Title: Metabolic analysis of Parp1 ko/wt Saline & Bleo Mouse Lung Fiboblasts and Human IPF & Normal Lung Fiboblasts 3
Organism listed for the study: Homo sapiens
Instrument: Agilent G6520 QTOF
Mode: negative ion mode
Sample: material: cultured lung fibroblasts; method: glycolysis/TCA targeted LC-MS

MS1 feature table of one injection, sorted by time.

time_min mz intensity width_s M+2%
29.95 347.004 5.5e2 7 -
29.95 236.174 5.2e2 11 -
29.95 449.099 4.7e2 28 -
29.95 828.985 4.4e2 44 -
29.95 1036.047 4.3e2 7 -
29.97 255.825 5.4e2 9 -
29.97 287.910 4.6e2 28 -
29.98 274.050 7.7e2 17 -
29.98 1007.988 7.7e2 8 -
29.98 242.219 6.2e2 15 -
30.00 174.059 5.7e2 5 -
30.02 305.244 6.0e2 8 -
30.02 423.089 5.9e2 33 -
30.02 181.001 4.5e2 24 -
30.02 151.052 4.3e2 6 -
30.03 347.008 6.7e2 27 -
30.03 603.955 6.2e2 5 -
30.03 357.931 5.8e2 12 -
30.03 593.971 5.3e2 25 -
30.05 262.060 9.1e2 15 -
30.05 314.907 6.6e2 15 -
30.05 351.223 5.8e2 12 -
30.07 257.237 6.1e2 39 -
30.08 724.984 6.3e2 14 -
30.08 711.476 4.8e2 15 -
30.10 199.172 8.0e2 7 -
30.10 757.971 6.8e2 16 -
30.10 211.063 6.3e2 14 -
30.10 351.216 5.0e2 9 -
30.10 330.977 4.8e2 6 -
30.12 288.911 7.7e2 7 -
30.12 280.978 5.3e2 39 -
30.13 116.072 5.9e2 24 -
30.13 276.933 5.3e2 18 -
30.15 223.020 7.1e2 47 -
30.15 332.918 6.7e2 19 -
30.15 999.015 6.1e2 19 -
30.15 884.006 6.1e2 66 -
30.15 287.912 5.6e2 6 -
30.15 968.994 5.6e2 62 -
30.15 882.025 4.6e2 26 -
30.17 271.087 6.0e2 20 -
30.17 151.050 5.9e2 16 -
30.17 858.971 5.1e2 23 -
30.18 279.230 7.7e2 43 -
30.18 269.245 6.8e2 14 -
30.18 723.487 4.8e2 15 -
30.20 130.086 8.6e2 26 -
30.20 1007.994 8.2e2 11 -
30.20 292.890 6.0e2 27 -
30.20 195.033 5.5e2 6 -
30.22 136.938 7.7e2 8 -
30.22 225.077 6.3e2 19 -
30.22 796.013 5.2e2 9 -
30.22 387.013 4.5e2 6 -
30.23 608.104 5.5e2 29 -
30.25 171.101 8.7e2 55 -
30.25 209.067 7.8e2 31 -
30.25 332.912 5.1e2 9 -
30.27 150.933 6.7e2 79 -
30.27 303.233 5.7e2 15 -
30.27 262.065 5.2e2 14 -
30.27 187.097 5.0e2 40 -
30.28 603.958 7.0e2 104 -
30.28 325.186 6.0e2 10 -
30.28 305.247 5.6e2 14 -
30.28 174.056 5.4e2 25 -
30.32 288.908 9.6e2 21 -
30.33 271.156 8.3e2 27 -
30.33 757.978 5.5e2 23 -
30.33 242.172 4.6e2 7 -
30.35 724.489 8.3e2 12 -
30.35 345.082 6.5e2 10 -
30.35 276.048 6.2e2 10 -
30.35 267.232 5.6e2 32 -
30.37 305.021 7.3e2 29 -
30.37 271.083 6.7e2 33 -
30.37 994.024 5.3e2 23 -
30.37 257.924 5.2e2 22 -
30.38 113.021 4.7e2 17 -
30.40 211.061 6.2e2 15 -
30.42 339.028 6.5e2 17 -
30.42 725.519 5.5e2 11 -
30.43 909.057 4.4e2 34 -
30.45 312.169 5.3e2 24 -
30.47 209.931 9.1e2 16 -
30.50 174.988 6.1e2 10 -
30.50 249.970 5.7e2 18 -
30.50 303.229 5.4e2 30 -
30.52 345.092 4.7e2 7 -
30.52 142.021 4.4e2 6 -
30.53 314.909 4.7e2 18 -
30.53 155.944 4.4e2 12 -
30.55 994.029 6.0e2 40 -
30.55 1080.010 5.9e2 45 -
30.55 608.604 4.5e2 18 -
30.57 274.051 8.5e2 68 -
30.57 173.956 8.2e2 94 -
30.57 249.976 6.8e2 15 -
30.57 271.155 6.1e2 14 -
30.57 257.236 6.0e2 13 -
30.57 272.882 5.3e2 21 -
30.57 138.017 5.1e2 17 -
30.58 305.015 7.2e2 6 -
30.58 116.070 5.8e2 5 -
30.58 92.927 5.1e2 64 -
30.58 150.936 4.9e2 8 -
30.60 151.053 8.2e2 4 -
30.60 969.005 5.4e2 10 -
30.60 1177.236 5.1e2 52 -
30.60 380.989 4.5e2 23 -
30.62 242.174 5.1e2 11 -
30.63 177.038 8.3e2 19 -
30.63 183.004 6.1e2 58 -
30.63 269.249 5.7e2 7 -
30.63 279.230 5.2e2 23 -
30.65 897.017 7.0e2 83 -
30.67 225.080 6.3e2 10 -
30.68 724.487 7.0e2 19 -
30.68 357.932 5.7e2 40 -
30.68 113.021 4.9e2 24 -
30.70 234.924 4.6e2 4 -
30.72 1007.999 9.1e2 65 -
30.72 211.067 4.9e2 17 -
30.72 858.976 4.5e2 35 -
30.73 417.072 8.3e2 75 -
30.73 195.031 6.3e2 11 -
30.73 332.914 6.0e2 48 -
30.73 449.095 5.0e2 5 -
30.75 725.507 6.6e2 26 -
30.75 999.015 6.3e2 45 -
30.75 116.074 6.2e2 8 -
30.75 694.957 5.1e2 20 -
30.75 180.996 4.8e2 8 -
30.75 757.984 4.8e2 7 -
30.77 265.147 7.5e2 15 -
30.77 279.234 5.9e2 16 -
30.77 130.992 4.9e2 11 -
30.77 211.064 4.8e2 7 -
30.80 423.090 7.5e2 18 -
30.80 796.021 7.0e2 108 -
30.80 303.233 6.4e2 39 -
30.80 351.219 5.7e2 15 -
30.80 314.903 5.5e2 11 -
30.80 305.243 4.3e2 9 -
30.82 271.157 8.0e2 26 -
30.82 249.973 7.7e2 37 -
30.82 209.070 5.7e2 8 -
30.83 257.923 6.4e2 40 -
30.85 174.990 7.7e2 14 -
30.85 177.041 6.6e2 7 -
30.85 286.102 5.5e2 25 -
30.85 608.102 5.5e2 13 -
30.85 449.101 4.7e2 7 -
30.87 199.169 7.4e2 94 -
30.87 357.928 5.2e2 18 -
30.87 711.971 5.1e2 22 -
30.88 299.003 8.9e2 13 -
30.88 209.934 8.4e2 37 -
30.88 828.988 6.3e2 11 -
30.88 191.016 5.0e2 16 -
30.92 325.184 7.9e2 24 -
30.92 709.941 5.4e2 94 -
30.93 176.987 9.7e2 111 -
30.93 152.931 5.8e2 8 -
30.95 262.061 6.6e2 24 -
30.95 989.010 5.3e2 34 -
30.95 423.096 4.9e2 11 -
30.97 155.946 4.6e2 29 -
30.97 190.014 4.5e2 8 -
30.98 250.038 4.3e2 12 -
31.00 263.050 9.5e2 9 -
31.00 305.018 7.8e2 28 -
31.02 116.072 4.9e2 7 -
31.02 884.001 4.8e2 12 -
31.02 280.980 4.7e2 8 -
31.03 279.231 5.6e2 17 -
31.03 969.007 4.6e2 9 -
31.03 311.912 4.6e2 6 -
31.05 724.984 6.2e2 48 -
31.05 336.901 5.4e2 6 -
31.07 1034.989 9.2e2 182 -
31.07 298.998 6.4e2 5 -
31.07 709.932 6.2e2 7 -
31.07 257.927 6.0e2 9 -
31.07 262.065 5.2e2 6 -
31.12 325.014 7.3e2 6 -
31.12 725.508 7.2e2 46 -
31.13 262.061 5.5e2 6 -
31.13 225.079 5.1e2 15 -
31.13 257.236 4.8e2 8 -
31.13 365.027 4.7e2 6 -
31.13 316.061 4.7e2 8 -
31.15 274.052 6.8e2 19 -
31.17 725.500 6.7e2 18 -
31.17 305.024 5.3e2 6 -
31.18 312.906 9.2e2 15 -
31.18 941.001 8.7e2 67 -
31.18 151.052 6.2e2 12 -
31.18 423.086 5.4e2 8 -
31.20 152.936 5.3e2 25 -
31.20 712.474 5.3e2 10 -
31.20 757.974 5.1e2 26 -
31.22 724.486 8.2e2 39 -
31.22 174.991 7.3e2 23 -
31.22 314.906 6.7e2 26 -
31.22 250.981 5.4e2 7 -
31.22 723.482 5.3e2 14 -
31.23 325.016 6.6e2 13 -
31.23 386.817 4.4e2 25 -
31.25 171.100 6.8e2 7 -
31.27 116.073 5.2e2 19 -
31.27 279.234 5.1e2 14 -
31.28 271.153 5.9e2 8 -
31.28 180.994 4.8e2 13 -
31.30 1006.982 4.5e2 8 -
31.30 1092.135 4.4e2 12 -
31.32 299.003 7.0e2 16 -
31.32 262.063 6.7e2 13 -
31.32 437.098 4.9e2 12 -
31.32 984.992 4.9e2 17 -
31.32 711.468 4.5e2 7 -
31.33 1008.000 9.9e2 43 -
31.33 305.247 5.3e2 38 -
31.33 332.918 5.1e2 21 -
31.33 608.599 4.6e2 4 -
31.35 347.008 5.4e2 20 -
31.35 325.181 5.1e2 23 -
31.35 187.096 4.4e2 13 -
31.35 692.969 4.4e2 20 -
31.37 884.007 6.6e2 40 -
31.38 242.174 5.7e2 13 -
31.38 828.986 5.3e2 13 -
31.38 1005.011 5.1e2 55 -
31.38 593.976 5.0e2 10 -
31.38 707.992 4.6e2 9 -
31.40 171.101 7.6e2 31 -
31.40 181.002 4.7e2 12 -
31.40 197.807 4.3e2 10 -
31.42 249.973 6.1e2 20 -
31.42 279.229 5.7e2 47 -
31.42 757.979 5.2e2 8 -
31.43 269.247 7.5e2 13 -
31.43 1006.974 4.7e2 16 -
31.43 997.294 4.4e2 12 -
31.45 121.028 8.1e2 11 -
31.45 151.053 6.3e2 10 -
31.45 223.018 6.2e2 47 -
31.45 225.076 5.3e2 17 -
31.47 259.921 5.5e2 12 -
31.48 138.019 5.0e2 28 -
31.50 994.026 6.9e2 42 -
31.50 332.912 5.0e2 17 -
31.52 286.102 5.8e2 30 -
31.53 177.037 5.9e2 9 -
31.53 195.029 5.9e2 11 -
31.53 329.087 5.1e2 16 -
31.55 982.388 5.7e2 7 -
31.55 211.061 4.7e2 18 -
31.55 249.157 4.4e2 12 -
31.57 269.241 6.9e2 9 -
31.58 339.031 6.7e2 6 -
31.58 449.097 5.5e2 27 -
31.58 725.986 4.7e2 7 -
31.60 388.818 5.4e2 13 -
31.60 828.985 5.0e2 11 -
31.60 215.030 4.8e2 10 -
31.62 223.023 5.9e2 24 -
31.62 481.961 4.3e2 15 -
31.63 136.935 7.0e2 20 -
31.63 230.984 6.6e2 13 -
31.63 257.926 5.3e2 10 -
31.63 593.977 4.3e2 20 -
31.65 136.892 9.1e2 14 -
31.65 209.934 6.1e2 16 -
31.65 884.005 5.7e2 44 -
31.67 186.973 5.6e2 21 -
31.68 305.245 5.8e2 21 -
31.68 347.091 4.8e2 8 -
31.68 332.917 4.8e2 13 -
31.70 274.052 9.7e2 18 -
31.70 325.018 9.0e2 42 -
31.70 271.156 8.6e2 47 -
31.70 314.906 6.1e2 38 -
31.72 299.000 9.0e2 23 -
31.72 897.019 7.2e2 35 -
31.72 1080.009 5.0e2 64 -
31.72 130.992 4.7e2 16 -
31.73 345.089 7.1e2 8 -
31.75 174.989 9.2e2 23 -
31.75 723.502 5.9e2 9 -
31.75 608.101 5.6e2 41 -
31.77 250.038 8.5e2 53 -
31.77 146.022 4.7e2 11 -
31.77 174.060 4.4e2 9 -
31.78 332.911 4.5e2 11 -
31.80 130.086 9.1e2 16 -
31.80 180.998 6.4e2 8 -
31.80 286.101 5.5e2 8 -
31.80 152.932 5.3e2 25 -
31.80 225.080 4.6e2 14 -
31.82 187.096 5.5e2 17 -
31.82 599.096 5.3e2 7 -
31.82 242.177 4.5e2 12 -
31.83 271.085 7.7e2 19 -
31.83 481.961 5.4e2 23 -
31.85 136.889 6.3e2 10 -
31.85 195.030 6.1e2 17 -
31.85 316.060 4.9e2 32 -
31.88 211.063 6.9e2 18 -
31.88 724.984 6.3e2 12 -
31.88 171.099 5.7e2 6 -
31.88 1036.047 4.3e2 8 -
31.90 603.961 7.0e2 25 -
31.90 969.005 6.5e2 63 -
31.90 285.045 6.1e2 10 -
31.90 757.975 5.7e2 31 -
31.90 325.181 5.6e2 27 -
31.92 423.096 6.4e2 18 -
31.92 469.945 5.2e2 15 -
31.92 276.045 4.5e2 11 -
31.93 249.974 6.4e2 41 -
31.95 183.004 5.9e2 72 -
31.95 173.959 5.3e2 7 -
31.95 828.984 4.8e2 50 -
31.97 225.080 6.2e2 17 -
31.97 242.177 5.6e2 12 -
31.97 174.056 5.6e2 11 -
31.98 435.085 9.0e2 8 -
31.98 339.027 5.7e2 14 -
32.00 176.987 7.7e2 21 -
32.00 299.003 6.4e2 5 -
32.00 709.941 6.1e2 40 -
32.00 197.806 5.3e2 24 -
32.00 882.017 4.8e2 20 -
32.00 725.993 4.6e2 24 -
32.00 259.919 4.3e2 7 -
32.02 136.934 7.7e2 24 -
32.02 174.957 6.3e2 10 -
32.02 250.043 5.2e2 13 -
32.02 192.068 4.6e2 35 -
32.03 265.148 6.8e2 30 -
32.03 1005.011 5.9e2 19 -
32.05 303.231 5.6e2 26 -
32.07 271.081 7.4e2 6 -
32.07 305.022 6.3e2 8 -
32.07 341.001 4.6e2 11 -
32.07 201.036 4.5e2 7 -
32.08 1008.003 8.4e2 51 -
32.08 449.097 5.2e2 9 -
32.12 330.922 8.8e2 11 -
32.12 603.956 7.3e2 26 -
32.12 347.009 6.5e2 56 -
32.12 469.944 4.8e2 13 -
32.13 209.068 8.8e2 102 -
32.13 234.003 4.6e2 27 -
32.15 257.923 7.0e2 34 -
32.17 417.074 9.4e2 91 -
32.17 994.031 5.9e2 43 -
32.17 215.033 4.4e2 8 -
32.18 279.232 6.3e2 11 -
32.18 112.984 5.9e2 26 -
32.18 858.973 5.4e2 54 -
32.20 151.052 6.3e2 25 -
32.20 183.002 6.2e2 10 -
32.20 152.933 5.4e2 19 -
32.20 209.937 5.1e2 14 -
32.20 187.094 4.4e2 11 -
32.20 1080.012 4.4e2 15 -
32.22 130.088 7.1e2 34 -
32.25 286.102 6.7e2 34 -
32.25 347.004 6.4e2 17 -
32.25 336.901 5.2e2 5 -
32.27 174.955 8.5e2 60 -
32.27 608.104 7.3e2 14 -
32.27 345.086 5.7e2 23 -
32.27 150.933 5.3e2 7 -
32.28 417.072 7.3e2 24 -
32.28 999.015 6.9e2 68 -
32.30 92.927 6.3e2 22 -
32.30 694.956 4.3e2 9 -
32.32 449.094 4.8e2 23 -
32.33 257.237 5.2e2 12 -
32.37 211.065 6.0e2 18 -
32.37 332.910 5.3e2 14 -
32.38 176.987 9.1e2 35 -
32.38 897.016 8.2e2 10 -
32.38 715.973 7.2e2 65 -
32.38 250.039 6.2e2 25 -
32.38 1010.021 5.1e2 65 -
32.40 151.052 5.9e2 8 -
32.40 271.151 5.5e2 9 -
32.40 469.947 4.4e2 20 -
32.42 725.509 6.8e2 35 -
32.42 257.921 6.3e2 16 -
32.43 1006.989 4.5e2 10 -
32.45 724.983 6.1e2 31 -
32.45 365.029 5.5e2 28 -
32.45 380.985 5.4e2 17 -
32.47 171.101 6.8e2 26 -
